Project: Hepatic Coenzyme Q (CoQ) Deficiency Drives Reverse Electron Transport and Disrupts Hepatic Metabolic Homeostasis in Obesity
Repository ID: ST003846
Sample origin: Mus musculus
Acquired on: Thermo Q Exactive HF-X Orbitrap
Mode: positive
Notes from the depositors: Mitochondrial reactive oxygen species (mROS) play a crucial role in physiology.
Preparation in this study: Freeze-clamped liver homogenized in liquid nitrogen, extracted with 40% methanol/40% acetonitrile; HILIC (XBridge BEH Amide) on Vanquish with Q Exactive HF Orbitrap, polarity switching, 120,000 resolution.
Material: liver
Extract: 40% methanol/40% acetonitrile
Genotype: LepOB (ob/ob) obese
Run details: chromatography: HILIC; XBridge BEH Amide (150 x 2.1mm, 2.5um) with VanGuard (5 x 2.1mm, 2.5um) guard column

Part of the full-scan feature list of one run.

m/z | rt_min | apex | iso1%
121.966 | 9.92 | 2.6e6 | -
131.962 | 9.92 | 1.1e6 | -
133.960 | 9.92 | 4.7e5 | -
254.071 | 9.92 | 4.2e5 | 13
696.055 | 9.92 | 4.1e5 | 23
186.009 | 9.94 | 1.5e6 | -
123.965 | 9.94 | 1.2e6 | 2
188.007 | 9.94 | 6.6e5 | -
145.979 | 9.94 | 2.8e5 | -
233.915 | 9.97 | 1.5e6 | -
669.079 | 9.97 | 2.8e5 | 30
235.913 | 10.01 | 1.3e6 | 6
184.074 | 10.04 | 2.0e7 | 5
262.051 | 10.04 | 1.6e6 | 4
222.029 | 10.04 | 2.4e5 | -
286.087 | 10.04 | 2.1e5 | -
206.055 | 10.06 | 3.0e6 | 5
284.033 | 10.06 | 2.2e5 | -
233.150 | 10.41 | 4.6e5 | 8
128.954 | 10.80 | 9.2e5 | -
173.079 | 11.01 | 1.0e6 | -
399.145 | 11.09 | 6.9e5 | 16
508.004 | 11.50 | 2.1e5 | 10
74.097 | 11.74 | 2.4e5 | -
203.150 | 12.18 | 2.8e5 | 9
168.123 | 12.44 | 2.3e5 | -
242.642 | 12.58 | 4.2e5 | 23
262.982 | 12.77 | 1.9e5 | 7
116.071 | 12.80 | 1.3e6 | 5
133.097 | 12.80 | 9.7e5 | 6
115.087 | 12.80 | 5.4e5 | 5
110.072 | 12.82 | 5.8e5 | 5
156.077 | 12.84 | 2.7e6 | 6
74.097 | 13.01 | 3.0e5 | 5
175.119 | 13.03 | 2.0e6 | 6
149.024 | 13.20 | 6.0e5 | -
246.182 | 13.22 | 7.2e6 | 12
114.092 | 13.24 | 3.5e6 | -
161.129 | 13.55 | 3.5e5 | 10
84.081 | 13.69 | 4.0e5 | -
97.992 | 13.69 | 2.4e5 | -
169.095 | 13.74 | 3.1e5 | 6
147.113 | 13.76 | 3.1e6 | 7
130.087 | 13.76 | 2.0e6 | 6
129.103 | 13.76 | 2.6e5 | -
191.139 | 13.97 | 3.8e5 | 9
144.982 | 13.99 | 9.0e6 | -
146.980 | 13.99 | 4.1e6 | -
123.965 | 13.99 | 3.8e5 | -
292.202 | 14.02 | 2.7e5 | 17
114.092 | 14.29 | 3.4e6 | -
189.160 | 15.33 | 8.1e5 | 9
97.992 | 15.35 | 4.3e5 | -
181.029 | 15.40 | 3.9e6 | 6
180.979 | 15.40 | 5.3e5 | 4
138.968 | 15.40 | 2.0e5 | 16
140.002 | 15.42 | 1.1e7 | 4
158.013 | 15.42 | 2.2e6 | -
165.051 | 15.42 | 2.1e5 | 7
98.976 | 15.45 | 2.3e6 | 2
218.034 | 15.45 | 2.8e5 | 8
143.995 | 15.45 | 2.2e5 | 6
200.023 | 15.47 | 1.7e6 | 6
158.997 | 15.47 | 4.1e5 | 4
177.007 | 15.47 | 3.2e5 | 4
122.082 | 15.52 | 1.0e6 | 4
161.129 | 15.54 | 1.3e6 | 7
130.087 | 15.54 | 2.6e5 | 6
104.071 | 15.59 | 2.0e5 | -
74.097 | 15.66 | 3.4e5 | -
194.118 | 15.66 | 2.2e5 | -
263.038 | 15.87 | 2.3e5 | -
281.048 | 16.01 | 4.3e5 | -
239.002 | 16.25 | 1.7e6 | -
252.163 | 16.61 | 2.9e5 | 23
100.113 | 17.15 | 5.2e5 | -
114.092 | 17.22 | 4.5e6 | -
123.056 | 17.24 | 2.5e5 | -
88.076 | 17.71 | 9.1e5 | 5
205.086 | 17.71 | 3.1e5 | 13
381.298 | 17.75 | 2.2e5 | 23
371.316 | 17.78 | 2.9e5 | 23
391.284 | 17.78 | 2.6e5 | 29
413.266 | 17.80 | 1.9e5 | 26
137.108 | 17.89 | 3.1e5 | -
100.113 | 18.84 | 2.9e5 | -
74.097 | 18.86 | 2.3e5 | -
123.965 | 18.88 | 3.0e5 | -
233.915 | 19.03 | 1.3e6 | -
235.913 | 19.03 | 1.2e6 | -
186.009 | 19.03 | 9.9e5 | 7
237.911 | 19.03 | 2.4e5 | -
274.941 | 19.05 | 3.4e5 | -
254.071 | 19.05 | 2.6e5 | -
121.966 | 19.07 | 6.5e5 | -
276.940 | 19.07 | 3.0e5 | -
173.079 | 19.16 | 1.7e6 | -
179.035 | 19.16 | 2.8e5 | -
121.966 | 19.31 | 5.1e5 | -
130.159 | 19.52 | 4.5e5 | 8
178.123 | 20.27 | 1.3e6 | 11
140.002 | 20.42 | 3.4e6 | -
102.128 | 21.40 | 2.0e5 | 8
129.102 | 21.44 | 3.6e5 | 6
179.035 | 21.72 | 3.0e6 | 4
297.202 | 21.72 | 4.9e5 | 12
267.968 | 21.72 | 4.5e5 | 5
253.176 | 21.72 | 2.6e5 | 13
